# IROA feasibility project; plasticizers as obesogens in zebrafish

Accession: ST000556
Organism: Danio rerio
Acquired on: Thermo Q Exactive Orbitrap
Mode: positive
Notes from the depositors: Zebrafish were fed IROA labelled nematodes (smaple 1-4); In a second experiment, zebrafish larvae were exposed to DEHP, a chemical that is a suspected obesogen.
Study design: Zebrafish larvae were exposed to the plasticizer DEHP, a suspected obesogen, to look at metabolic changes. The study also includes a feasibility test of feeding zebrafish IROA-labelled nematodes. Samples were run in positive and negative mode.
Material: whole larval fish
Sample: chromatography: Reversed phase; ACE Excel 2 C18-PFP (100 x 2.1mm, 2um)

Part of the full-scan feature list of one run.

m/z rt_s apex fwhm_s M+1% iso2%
167.055 834 1.3e5 3 - -
79.018 834 6.9e4 9 - -
413.089 834 3.1e5 3 28 8
297.081 834 2.0e5 3 26 16
223.063 834 1.6e5 3 - -
445.254 834 1.1e5 3 24 -
190.071 834 1.1e5 3 - -
427.068 834 1.0e5 3 - -
149.045 834 8.6e4 3 - -
406.139 834 7.5e4 3 33 22
405.263 834 6.7e4 3 25 -
420.154 835 6.3e4 3 38 28
281.247 835 4.9e4 3 16 -
321.239 835 4.6e4 3 - -
299.257 835 4.5e4 3 21 -
221.153 835 7.0e4 3 15 -
243.135 835 5.4e4 3 18 -
271.227 836 5.6e4 3 24 -
81.520 836 1.9e5 3 - -
377.266 837 6.3e4 3 24 -
255.232 837 6.2e4 3 19 -
305.267 838 5.9e4 6 24 -
322.293 838 5.9e4 4 22 -
327.251 838 5.9e4 4 25 -
237.184 838 5.4e4 3 - -
81.520 839 2.0e5 5 - -
225.221 839 4.5e4 6 18 -
79.018 840 5.1e4 2 - -
70.013 840 4.3e4 28 - -
325.143 840 1.5e5 2 22 -
707.167 841 5.8e4 19 - -
271.227 842 5.8e4 3 17 -
241.215 842 4.3e4 9 - -
702.211 842 7.5e4 17 60 -
79.018 842 4.9e4 1 - -
81.520 844 1.6e5 4 - -
410.348 844 8.5e4 3 22 -
209.153 844 1.8e5 3 13 -
153.090 844 1.3e5 3 11 -
327.077 845 9.8e4 3 25 -
295.226 848 4.2e4 3 24 -
283.224 848 1.7e5 3 16 -
81.520 848 1.6e5 5 - -
261.242 848 1.1e5 3 16 -
349.294 848 9.7e4 3 26 -
371.277 848 7.8e4 3 24 -
366.320 849 2.0e5 3 21 5
363.219 849 2.2e5 3 22 -
300.289 849 5.0e4 3 21 -
385.201 849 4.3e4 3 16 -
283.262 850 5.3e4 5 19 -
199.169 850 9.2e4 3 15 -
88.076 851 1.2e5 61 - -
337.211 851 8.1e4 3 23 -
161.096 852 2.9e5 3 12 -
306.205 852 9.8e4 3 21 -
255.232 852 8.2e4 3 18 -
335.234 852 7.6e4 3 22 -
336.215 852 6.5e4 3 - -
320.220 852 5.5e4 3 18 -
175.112 852 4.3e4 3 - -
315.135 852 2.2e5 3 16 6
316.319 852 6.5e4 4 24 -
322.293 853 2.5e5 3 20 -
85.076 853 6.8e4 1 - -
305.267 853 1.9e5 3 17 -
327.250 853 1.5e5 3 22 -
81.520 853 1.3e5 3 - -
365.265 853 5.1e4 3 21 -
213.185 853 6.5e4 4 16 -
81.520 856 1.3e5 1 - -
283.262 856 1.2e5 3 18 -
163.075 857 1.1e5 3 10 -
365.135 857 9.1e4 3 24 -
343.154 857 4.2e4 2 - -
233.190 857 1.2e5 3 18 -
218.153 857 1.0e5 3 - -
251.200 857 6.6e4 3 15 -
85.076 858 6.8e4 1 - -
502.371 858 5.9e4 5 36 -
283.224 859 2.8e5 3 15 -
261.242 859 2.4e5 3 17 -
278.268 859 1.0e5 3 18 -
81.520 860 1.3e5 3 - -
269.247 861 2.4e5 3 19 -
291.229 861 1.2e5 3 18 -
286.273 861 5.0e4 3 19 -
283.262 861 7.0e4 3 20 -
195.174 861 5.3e4 4 - -
458.346 862 9.3e4 4 30 -
81.520 865 1.1e5 2 - -
85.076 865 4.7e4 1 - -
414.321 866 1.2e5 4 28 -
419.276 866 5.6e4 4 31 -
484.254 867 4.3e4 2 31 -
300.289 867 7.0e4 4 18 -
283.262 867 3.0e5 3 19 -
350.304 867 9.3e4 3 22 -
310.309 867 8.3e4 3 24 -
328.320 867 6.0e4 3 25 -
265.252 867 5.3e4 3 16 -
227.200 867 5.6e4 8 13 -
81.520 868 1.0e5 4 - -
316.320 868 5.5e4 4 - -
221.153 869 6.1e4 3 17 -
614.484 869 5.6e4 6 42 -
370.295 870 1.3e5 4 24 -
375.251 870 9.5e4 3 25 -
227.128 870 4.3e4 4 - -
512.414 870 4.3e4 2 29 -
81.520 871 9.8e4 2 - -
203.106 872 1.8e5 3 16 -
85.076 872 6.5e4 1 - -
161.096 872 5.7e4 3 - -
262.143 872 2.7e5 3 18 -
273.184 872 6.7e4 3 23 -
85.076 873 8.7e4 1 - -
84.058 873 4.4e4 9 - -
570.457 874 9.4e4 9 - -
350.303 874 6.4e4 3 21 -
310.309 874 7.3e4 3 23 -
328.320 874 4.7e4 3 - -
221.153 874 1.1e5 3 16 -
283.262 875 2.4e5 3 19 -
468.388 875 7.2e4 3 29 -
265.252 875 4.3e4 3 17 -
360.180 876 1.5e5 6 25 -
343.154 876 2.9e5 7 24 4
331.223 876 5.5e4 4 22 -
297.241 876 8.2e4 3 21 -
81.520 877 8.6e4 4 - -
526.431 878 1.7e5 6 33 6
403.247 878 1.1e5 7 - -
443.238 879 9.7e4 7 27 -
273.206 879 9.2e4 3 19 -
295.189 879 5.2e4 3 19 -
424.364 880 1.0e5 3 30 -
84.058 880 4.2e4 2 - -
299.257 881 9.2e4 8 19 -
85.076 881 7.2e4 1 - -
482.406 882 3.0e5 5 29 6
81.521 882 8.2e4 2 - -
487.358 882 5.3e4 5 29 -
465.378 882 4.2e4 6 34 -
335.125 883 3.2e5 3 21 4
91.054 883 9.0e4 3 9 -
324.217 883 5.4e4 3 26 -
81.521 884 7.3e4 3 - -
190.050 884 6.4e4 3 13 -
283.262 884 5.0e4 4 - -
310.200 884 4.5e4 3 15 -
275.258 884 1.7e5 3 19 -
297.239 884 1.3e5 3 19 -
102.535 885 5.2e4 12 - -
380.335 885 2.1e5 3 24 -
363.309 885 8.0e4 3 21 -
385.290 885 7.0e4 3 26 -
228.269 885 8.3e4 5 18 -
443.333 887 1.2e5 7 32 -
421.350 887 6.9e4 6 32 -
213.185 887 4.6e4 3 16 -
81.520 888 6.0e4 2 - -
228.231 888 1.8e5 3 16 -
84.058 889 4.4e4 5 - -
371.101 889 3.2e5 3 31 18
167.055 889 2.8e5 3 - -
190.071 889 2.7e5 3 - -
297.081 889 2.6e5 3 24 18
149.045 889 1.8e5 3 - -
494.174 889 7.1e4 3 - -
224.063 889 6.3e4 2 - -
303.252 889 6.0e4 3 25 -
501.087 889 4.2e4 2 32 26
81.520 890 7.7e4 2 - -
341.265 890 1.2e5 3 18 -
336.309 890 2.5e5 3 19 3
319.282 890 1.5e5 3 20 -
343.285 891 5.2e4 80 - -
85.076 891 6.5e4 1 - -
377.324 892 2.0e5 6 23 -
399.309 892 1.8e5 6 24 -
90.977 892 9.8e4 59 - -
299.257 892 6.2e4 3 21 -
81.520 892 5.5e4 3 - -
210.221 892 4.9e4 3 - -
850.253 893 4.9e4 28 79 -
84.058 893 4.3e4 3 - -
81.521 893 5.0e4 1 - -
238.199 894 8.8e4 5 - -
85.076 894 6.9e4 2 - -
81.521 894 5.2e4 1 - -
88.076 896 1.1e5 3 - -
297.239 896 1.7e5 3 19 -
275.258 897 2.2e5 3 18 -
292.283 897 1.1e5 3 18 -
333.299 897 2.2e5 7 22 -
355.280 897 2.2e5 7 22 -
151.096 897 6.1e4 9 - -
81.520 897 5.0e4 3 - -
299.257 898 1.3e5 3 17 -
740.525 898 5.0e4 23 - -
339.289 898 4.5e4 3 24 -
81.520 899 5.0e4 3 - -
261.184 900 7.5e4 2 24 -
806.567 900 7.1e4 66 - -
81.520 902 4.5e4 2 - -
111.117 902 1.6e5 3 8 -
131.533 902 4.2e4 256 - -
199.169 903 2.5e5 3 13 -
309.203 903 4.3e4 3 - -
403.231 903 1.2e5 2 24 -
425.216 903 5.0e4 2 23 -
81.520 903 4.4e4 3 - -
107.070 904 4.8e4 6 - -
366.373 904 8.9e4 20 31 -
289.273 904 1.3e5 6 19 -
311.255 904 1.2e5 7 20 -
306.299 904 9.6e4 7 19 -
301.215 904 6.5e4 3 20 -
299.257 905 9.1e4 3 19 -
85.076 907 6.6e4 1 - -
84.058 907 4.4e4 5 - -
371.182 907 1.7e5 2 21 -
366.227 907 9.0e4 3 23 -
349.201 908 2.1e5 3 23 -
85.076 909 9.6e4 2 - -
253.288 909 5.2e4 14 - -
88.076 910 1.1e5 15 - -
300.288 911 1.9e5 3 22 -
125.096 912 2.9e5 3 9 -
443.238 912 1.5e5 3 25 -
438.284 912 8.5e4 3 28 -
403.247 912 4.8e4 3 27 -
81.520 912 4.6e4 2 - -
85.076 912 7.9e4 1 - -
143.106 912 7.0e4 3 - -
280.264 914 4.4e4 3 20 -
221.153 914 1.2e5 3 17 -
85.076 915 1.3e5 1 - -
88.076 915 1.1e5 2 - -
81.045 915 8.3e4 15 - -
438.380 915 4.5e4 4 27 -
407.279 915 3.6e5 3 25 5
429.261 915 2.0e5 3 28 -
149.023 915 1.8e5 6 10 -
424.307 915 4.5e4 3 26 -
88.076 918 1.1e5 4 - -
85.076 920 8.8e4 1 - -
394.354 921 5.9e4 4 26 -
338.342 921 5.2e4 10 26 -
84.058 922 4.4e4 9 - -
227.200 923 4.3e4 3 - -
85.076 923 5.8e4 1 - -
88.076 924 1.1e5 11 - -
119.086 925 2.2e5 3 11 -
221.153 926 2.2e5 3 13 -
217.159 926 4.2e4 3 18 -
90.526 927 9.8e4 11 - -
350.325 927 8.2e4 3 - -
228.231 927 4.8e4 4 - -
331.340 928 1.4e5 6 11 -
85.076 928 8.0e4 2 - -
149.023 929 1.4e5 5 10 -
279.159 929 1.3e5 4 16 -
429.261 929 7.1e4 3 - -
251.047 930 7.7e4 3 11 -
407.279 930 6.7e4 4 34 -
90.977 934 1.1e5 18 - -
135.080 935 6.9e4 3 - -
286.309 936 4.8e4 6 - -
371.315 936 4.3e4 7 - -
311.294 936 1.1e5 3 23 -
90.977 937 1.1e5 4 - -
924.272 938 5.1e4 18 91 -
85.076 939 8.0e4 1 - -
393.199 939 6.4e4 30 - -
88.076 940 1.1e5 18 - -
519.137 940 1.3e5 3 52 40
297.081 940 4.3e4 4 - -
223.063 940 1.8e5 3 - -
559.132 941 2.8e5 3 52 34
85.076 941 8.8e4 2 - -
537.148 941 8.1e4 3 54 -
331.189 941 7.9e4 3 19 -
190.071 941 6.3e4 3 - -
167.055 941 5.5e4 3 - -
568.188 941 4.6e4 3 53 36
90.526 942 9.2e4 8 - -
85.076 944 9.9e4 1 - -
95.060 944 6.4e4 74 - -
71.085 944 5.4e4 2 - -
177.114 944 4.8e4 173 - -
83.080 944 4.6e4 3 - -
111.091 944 4.4e4 28 - -
97.076 945 7.7e4 14 - -
389.266 945 4.3e4 4 - -
256.299 945 1.9e5 7 19 -
235.205 945 6.2e4 4 - -
85.101 945 6.0e4 4 - -
452.238 946 2.0e5 111 - -
90.526 946 1.3e5 8 - -
243.187 946 7.6e4 5 - -
340.357 946 6.0e4 14 - -
83.040 946 5.2e4 5 - -
81.520 946 4.5e4 1 - -
71.085 946 1.7e5 5 - -
90.976 946 1.5e5 17 - -
219.175 946 9.5e4 3 - -
74.060 946 2.2e5 7 - -
304.298 946 1.2e5 4 - -
241.890 946 5.6e4 3 - -
453.242 947 7.0e4 97 - -
84.058 947 6.2e4 12 - -
80.948 947 1.0e5 124 - -
437.231 947 1.4e5 110 - -
84.058 947 5.6e4 1 - -
85.076 948 1.9e5 1 - -
81.045 948 1.6e5 1 - -
123.079 948 4.6e4 1 - -
313.273 949 4.3e4 4 - -
127.111 949 2.7e5 3 10 -
427.243 949 1.2e5 3 24 -
646.539 949 6.8e4 2 - -
405.262 949 1.1e5 3 31 -
331.284 949 9.1e4 3 25 -
356.351 949 5.3e4 8 - -
422.290 949 1.4e5 3 24 -
109.101 949 5.3e4 3 - -
95.060 950 7.4e4 41 - -
343.284 950 4.8e4 4 - -
83.080 951 5.4e4 10 - -
242.180 951 1.6e5 2 - -
88.076 952 1.1e5 8 - -
85.076 952 1.5e5 1 - -
74.060 953 1.9e5 2 - -
90.526 953 1.0e5 25 - -
85.076 953 1.7e5 1 - -
97.076 954 8.6e4 11 - -
80.948 955 8.3e4 1 - -
242.388 955 8.3e4 3 18 -
99.531 955 1.0e5 69 - -
85.076 956 1.4e5 1 - -
88.076 957 1.1e5 3 - -
85.076 958 7.3e4 1 - -
90.976 959 1.2e5 1 - -
109.522 960 1.1e5 322 - -
88.076 960 1.1e5 4 - -
85.076 961 1.7e5 1 - -
97.076 961 7.8e4 12 - -
337.235 962 3.1e5 3 23 -
332.279 962 2.3e5 3 21 4
90.976 962 1.3e5 4 - -
259.189 963 4.7e4 3 - -
313.273 965 1.8e5 3 20 -
88.076 965 1.1e5 3 - -
85.076 965 9.9e4 1 - -
255.231 965 8.2e4 4 18 -
256.263 965 2.1e5 3 18 -
389.266 966 7.4e4 3 30 -
127.111 969 2.8e5 3 9 -
427.243 969 5.2e4 3 30 -
422.291 969 5.8e4 3 31 -
97.076 970 7.9e4 20 - -
282.279 970 1.3e5 3 23 -
85.076 970 1.0e5 1 - -
370.354 970 5.6e4 117 - -
85.076 971 1.0e5 1 - -
85.076 975 1.1e5 1 - -
81.045 976 9.8e4 11 - -
113.071 976 6.3e4 1 - -
702.215 976 4.2e4 7 55 41
90.976 976 1.4e5 19 - -
88.076 977 1.1e5 16 - -
446.339 977 4.6e4 24 - -
85.076 979 9.9e4 1 - -
90.526 980 7.5e4 3 - -
85.076 980 1.7e5 1 - -
781.557 980 6.2e4 56 - -
467.317 981 3.0e5 22 29 -
463.361 981 6.4e4 23 - -
88.076 983 1.2e5 2 - -
462.360 983 2.3e5 24 - -
445.334 983 1.7e5 24 - -
85.076 985 9.7e4 1 - -
88.076 987 1.1e5 7 - -
780.554 988 1.2e5 55 - -
85.076 988 9.6e4 1 - -
113.071 988 5.9e4 1 - -
179.070 989 5.2e4 3 - -
85.076 990 7.8e4 1 - -
369.351 992 1.8e5 122 - -
716.524 992 5.0e4 22 - -
85.076 993 1.2e5 1 - -
90.526 994 7.5e4 15 - -
88.076 996 1.2e5 6 - -
742.535 996 4.7e4 19 - -
436.340 997 6.0e4 7 - -
415.271 997 5.7e4 6 - -
90.526 997 8.2e4 4 - -
113.132 997 5.1e4 7 - -
